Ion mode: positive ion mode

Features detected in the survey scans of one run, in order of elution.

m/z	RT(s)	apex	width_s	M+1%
573.521	931	2.2e1	3	-
544.496	931	2.2e1	5	-
423.309	931	6.9e1	3	-
554.563	931	6.0e1	15	-
582.587	931	4.6e1	4	-
607.600	931	4.0e1	18	-
644.604	931	3.7e1	5	-
617.591	931	2.9e1	12	-
509.471	931	2.4e1	4	-
541.551	931	1.9e1	8	-
548.518	932	5.4e1	9	-
638.654	932	4.2e1	6	-
647.616	932	2.4e1	7	-
659.635	932	2.3e1	8	-
525.516	932	2.2e1	3	-
530.468	932	1.9e1	6	-
547.503	932	1.9e1	20	-
508.275	932	5.9e1	8	-
634.626	932	5.2e1	20	-
508.488	932	3.7e1	5	-
553.548	932	3.2e1	9	-
698.663	932	2.4e1	3	-
608.605	933	5.6e1	12	-
596.612	933	4.7e1	5	-
666.688	933	2.7e1	6	-
532.485	933	2.6e1	6	-
571.487	933	2.3e1	4	-
604.574	933	6.1e1	6	-
927.243	933	2.0e1	5	-
628.576	934	3.3e1	8	-
649.639	934	3.3e1	7	-
541.197	934	2.8e1	5	-
615.564	934	1.9e1	5	-
563.535	934	3.3e1	7	-
644.619	934	3.0e1	4	-
549.525	934	2.9e1	10	-
141.985	935	6.6e1	23	-
592.577	935	6.5e1	25	-
144.981	935	5.2e1	4	-
616.573	935	3.8e1	3	-
512.520	935	3.4e1	11	-
284.913	935	3.2e1	10	-
670.634	935	2.6e1	2	-
457.313	935	1.9e1	4	-
602.561	935	5.3e1	20	-
496.291	935	4.8e1	4	-
567.567	935	3.2e1	13	-
589.548	935	2.8e1	13	-
665.671	935	2.6e1	6	-
622.633	936	5.1e1	6	-
616.411	936	4.3e1	5	-
932.634	936	4.1e1	4	-
638.659	936	3.9e1	6	-
115.966	936	3.3e1	18	-
498.496	936	3.2e1	7	-
467.278	936	3.1e1	6	-
661.440	936	2.8e1	5	-
496.495	936	2.7e1	5	-
101.010	936	2.7e1	15	-
316.199	936	2.2e1	4	-
181.124	936	2.1e1	6	-
381.245	936	1.9e1	5	-
633.412	936	6.9e1	4	-
580.585	936	6.3e1	7	-
243.887	936	4.7e1	14	-
652.653	936	3.4e1	5	-
665.411	936	3.0e1	3	-
558.501	936	2.9e1	4	-
601.545	936	2.5e1	4	-
486.270	936	2.4e1	2	-
648.643	937	7.1e1	12	-
590.562	937	6.4e1	9	-
618.589	937	6.0e1	17	-
620.608	937	5.5e1	8	-
538.535	937	5.4e1	4	-
615.399	937	5.1e1	6	-
647.627	937	2.7e1	8	-
645.601	937	2.4e1	9	-
576.548	937	7.2e1	25	-
562.535	937	5.8e1	36	-
927.257	937	2.0e1	5	-
568.578	938	5.9e1	18	-
616.579	938	4.9e1	21	-
674.655	938	4.8e1	7	-
553.557	938	3.4e1	5	-
933.640	938	3.3e1	7	-
654.692	938	1.9e1	7	-
435.283	938	1.9e1	4	-
621.431	938	1.9e1	6	-
624.641	938	4.6e1	14	-
660.641	938	4.4e1	7	-
186.983	938	4.2e1	4	-
690.682	938	2.7e1	9	-
494.471	938	2.6e1	10	-
541.547	938	2.4e1	7	-
482.470	938	2.1e1	6	-
550.535	939	6.8e1	15	-
534.502	939	4.8e1	33	-
508.484	939	3.3e1	2	-
523.499	939	2.6e1	12	-
598.636	939	2.3e1	5	-
215.128	939	2.0e1	14	-
524.517	939	5.4e1	28	-
621.611	939	3.9e1	12	-
702.684	939	3.3e1	4	-
525.510	939	2.8e1	4	-
245.877	939	2.2e1	4	-
485.292	939	1.9e1	3	-
536.517	940	5.8e1	42	-
932.639	940	5.4e1	8	-
555.568	940	3.3e1	16	-
337.276	940	3.0e1	8	-
601.567	940	2.7e1	5	-
531.406	940	7.4e1	4	-
406.331	940	5.2e1	8	35
556.575	940	3.5e1	3	-
670.621	940	2.3e1	5	-
138.980	940	2.1e1	14	-
338.342	941	6.6e1	7	-
484.483	941	3.1e1	7	-
505.256	941	3.1e1	5	30
659.630	941	3.1e1	7	-
633.600	941	3.1e1	4	-
245.884	941	2.6e1	6	-
496.484	941	4.2e1	6	-
589.547	941	3.4e1	10	-
612.646	941	2.7e1	11	-
700.666	941	2.6e1	4	-
667.700	941	2.0e1	7	-
540.548	942	6.2e1	30	-
562.541	942	5.7e1	8	-
666.684	942	4.1e1	5	-
565.549	942	3.7e1	7	-
593.585	942	3.7e1	3	-
631.595	942	3.4e1	6	-
628.583	942	3.2e1	3	-
661.640	942	2.7e1	12	-
604.581	942	6.3e1	7	-
471.255	942	4.2e1	4	-
573.392	942	3.6e1	5	-
506.475	942	2.5e1	5	-
514.528	942	2.1e1	9	-
544.490	942	2.0e1	4	-
526.537	943	5.0e1	6	-
642.594	943	3.6e1	5	-
678.684	943	3.5e1	9	-
600.537	943	3.4e1	5	-
677.677	943	2.4e1	6	-
568.580	943	6.5e1	11	-
574.528	943	5.0e1	16	-
510.502	943	4.7e1	19	-
567.572	943	4.0e1	2	-
692.706	943	3.2e1	4	-
677.666	943	3.0e1	7	-
541.545	943	2.7e1	5	-
588.549	944	4.6e1	16	-
532.492	944	2.6e1	5	-
468.457	944	2.3e1	3	-
587.521	944	2.2e1	2	-
673.644	944	2.2e1	10	-
552.544	944	7.1e1	10	-
662.651	944	4.9e1	9	-
560.520	944	4.4e1	17	-
635.633	944	3.6e1	8	-
563.536	944	3.3e1	4	-
527.541	944	2.3e1	19	-
631.610	944	2.3e1	5	-
509.491	944	1.9e1	3	-
636.638	945	6.2e1	13	-
498.495	945	3.0e1	8	-
700.679	945	2.9e1	6	-
597.608	945	2.8e1	5	-
675.666	945	2.1e1	7	-
590.570	945	5.7e1	10	-
548.520	945	5.2e1	15	-
593.574	945	4.0e1	4	-
680.687	945	4.0e1	8	-
652.664	945	3.9e1	6	-
546.505	945	3.2e1	7	-
767.468	945	2.5e1	6	-
597.621	945	2.2e1	7	-
143.960	946	6.9e1	19	-
632.609	946	6.0e1	20	-
624.635	946	5.9e1	6	-
607.601	946	4.6e1	6	-
676.678	946	4.2e1	3	-
581.573	946	3.7e1	7	-
496.480	946	3.1e1	4	-
568.450	946	3.0e1	5	-
601.415	946	2.6e1	6	-
686.658	946	2.6e1	6	-
611.638	946	2.6e1	14	-
975.572	946	8.2e1	5	63
813.519	946	7.9e1	5	-
602.566	946	4.6e1	4	-
406.331	946	4.3e1	6	-
577.544	946	3.5e1	6	-
223.987	946	2.8e1	9	-
665.679	946	2.8e1	5	-
584.604	946	2.8e1	6	-
529.259	946	2.6e1	7	-
337.276	946	2.6e1	5	-
245.879	946	2.5e1	7	-
716.707	946	2.4e1	4	-
687.647	946	2.3e1	3	-
422.178	946	1.9e1	4	-
538.532	947	7.4e1	31	45
596.608	947	5.8e1	10	-
413.270	947	4.5e1	6	-
563.526	947	3.0e1	12	-
731.432	947	2.8e1	5	-
663.666	947	2.6e1	15	-
714.683	947	2.4e1	7	-
553.414	947	2.3e1	5	-
718.713	947	2.1e1	7	-
641.581	947	2.1e1	6	-
561.519	947	2.1e1	6	-
354.194	947	8.3e1	3	-
609.614	947	4.4e1	24	-
569.581	947	3.0e1	18	-
679.688	947	2.1e1	5	-
578.563	948	8.8e1	48	-
572.512	948	3.4e1	12	-
642.606	948	3.2e1	6	-
531.270	948	2.9e1	6	-
399.211	948	2.8e1	5	-
535.494	948	2.5e1	7	-
552.552	948	8.2e1	6	54
650.653	948	5.1e1	12	-
567.564	948	4.1e1	7	-
620.615	949	6.5e1	3	-
582.594	949	5.8e1	15	-
618.601	949	5.7e1	4	-
644.611	949	4.5e1	9	65
690.677	949	4.2e1	7	-
617.583	949	3.6e1	15	-
655.607	949	2.4e1	4	-
701.672	949	2.0e1	5	-
650.647	949	5.6e1	3	-
586.534	949	3.5e1	5	-
635.618	949	3.5e1	4	-
657.614	949	2.6e1	7	-
689.668	949	2.3e1	7	-
564.550	950	7.7e1	21	-
508.482	950	5.3e1	7	-
526.531	950	4.3e1	20	-
633.609	950	3.6e1	11	-
672.635	950	3.4e1	13	-
498.502	950	2.8e1	17	-
511.500	950	2.7e1	10	-
525.516	950	2.7e1	4	-
313.277	950	2.6e1	8	-
625.646	950	2.5e1	3	-
541.547	950	2.3e1	6	-
383.275	950	2.3e1	4	-
606.595	950	7.8e1	30	-
590.561	950	6.8e1	8	-
522.499	950	5.3e1	10	-
442.322	950	2.4e1	4	-
932.645	950	2.3e1	4	-
551.535	951	4.1e1	22	-
593.590	951	4.0e1	3	-
665.661	951	3.4e1	4	-
484.491	951	2.9e1	9	-
482.460	951	2.1e1	7	-
480.384	951	2.0e1	4	-
678.685	951	4.5e1	4	-
647.627	951	4.3e1	14	-
614.562	951	3.7e1	16	-
670.629	951	3.2e1	3	-
602.558	952	5.3e1	13	63
600.412	952	5.3e1	5	-
612.645	952	2.3e1	3	-
215.124	952	2.3e1	14	-
529.245	952	2.2e1	4	-
618.592	952	7.6e1	7	56
599.415	952	6.6e1	14	-
617.421	952	6.2e1	4	-
534.501	952	4.9e1	18	-
607.592	952	4.8e1	7	-
581.582	952	4.6e1	14	-
471.250	952	4.5e1	6	-
652.660	952	4.3e1	4	-
635.621	952	3.9e1	3	-
642.593	952	3.8e1	8	-
577.552	952	3.4e1	6	-
186.984	952	2.9e1	5	-
677.669	952	2.5e1	3	-
273.167	952	2.2e1	16	-
436.365	952	1.9e1	7	-
568.586	953	6.0e1	3	-
644.602	953	4.7e1	3	-
485.343	953	4.6e1	10	50
656.603	953	3.4e1	7	-
338.342	953	3.2e1	2	-
464.393	953	2.6e1	4	-
639.669	953	2.5e1	6	-
829.505	953	2.1e1	5	-
624.636	953	6.1e1	10	-
380.216	953	4.8e1	4	-
574.537	953	4.7e1	4	58
649.647	953	3.9e1	5	-
600.544	953	3.6e1	5	-
938.583	953	3.3e1	11	-
782.558	953	3.0e1	4	-
728.706	953	2.3e1	9	-
616.409	953	2.2e1	4	-
500.520	953	2.0e1	4	-
662.655	954	5.5e1	6	-
610.631	954	5.1e1	5	-
637.640	954	4.1e1	11	-
589.543	954	3.1e1	4	-
496.487	954	3.0e1	9	52
182.959	954	2.5e1	8	-
339.184	954	2.2e1	4	-
381.232	954	2.0e1	3	-
559.497	954	2.0e1	8	-
564.547	954	8.1e1	23	-
579.569	954	4.4e1	8	-
661.632	954	4.2e1	11	-
563.537	954	3.2e1	7	-
537.523	954	3.1e1	11	-
549.509	954	2.4e1	6	-
691.706	954	2.1e1	6	-
831.517	954	2.0e1	5	-
592.579	955	8.8e1	40	47
737.489	955	5.7e1	7	-
596.610	955	5.6e1	10	53
617.584	955	3.1e1	5	-
625.647	955	3.0e1	6	-
558.501	955	2.8e1	4	-
808.548	955	2.2e1	5	-
514.528	955	2.2e1	4	-
632.615	955	5.8e1	4	-
596.601	955	5.2e1	4	-
666.659	955	4.3e1	4	-
243.883	955	3.8e1	5	-
625.637	955	3.2e1	5	-
667.702	955	2.4e1	4	-
145.958	955	2.0e1	2	-
734.761	955	1.9e1	3	-
441.313	956	7.3e1	17	-
523.358	956	5.0e1	4	-
413.275	956	3.6e1	11	-
702.683	956	3.4e1	7	-
539.540	956	3.1e1	6	-
627.557	956	2.1e1	5	-
471.340	956	2.1e1	11	-
142.992	956	1.9e1	5	-
636.644	956	7.4e1	15	-
611.471	956	4.8e1	8	-
553.549	956	4.6e1	18	-
773.519	956	4.1e1	3	68
569.584	956	3.0e1	5	-
720.707	956	2.8e1	4	-
714.686	956	2.7e1	8	59
706.718	956	2.4e1	10	-
650.664	957	6.2e1	5	-
674.649	957	5.9e1	9	-
607.603	957	4.8e1	5	-
680.700	957	4.1e1	6	-
609.604	957	4.1e1	5	-
688.672	957	3.9e1	28	-
471.244	957	3.6e1	4	-
631.588	957	3.4e1	5	-
485.343	957	2.6e1	5	-
528.544	957	2.1e1	2	-
184.987	957	5.6e1	6	-
512.510	957	3.7e1	10	-
670.617	957	3.5e1	5	-
520.488	957	3.2e1	13	-
561.506	957	2.9e1	6	-
494.461	957	2.6e1	4	-
581.580	958	4.4e1	11	-
665.659	958	3.5e1	5	-
550.532	958	7.3e1	25	50
590.561	958	6.7e1	6	-
744.739	958	2.5e1	6	-
791.536	958	2.1e1	4	-
435.286	959	3.4e1	2	-
634.429	959	3.2e1	5	-
650.419	959	2.4e1	4	-
631.407	959	2.2e1	2	-
509.491	959	2.2e1	6	-
558.490	959	2.2e1	6	-
484.486	959	2.1e1	6	-
633.414	959	7.8e1	5	-
631.599	959	3.2e1	4	-
569.388	959	2.5e1	3	-
615.405	960	6.7e1	3	-
184.985	960	5.3e1	5	-
567.563	960	4.4e1	6	-
579.573	960	4.3e1	4	-
565.550	960	4.2e1	4	-
563.538	960	3.5e1	6	-
645.615	960	3.4e1	6	-
714.696	960	2.7e1	5	-
532.490	960	2.5e1	7	-
619.440	960	2.2e1	5	-
635.622	960	3.9e1	9	-
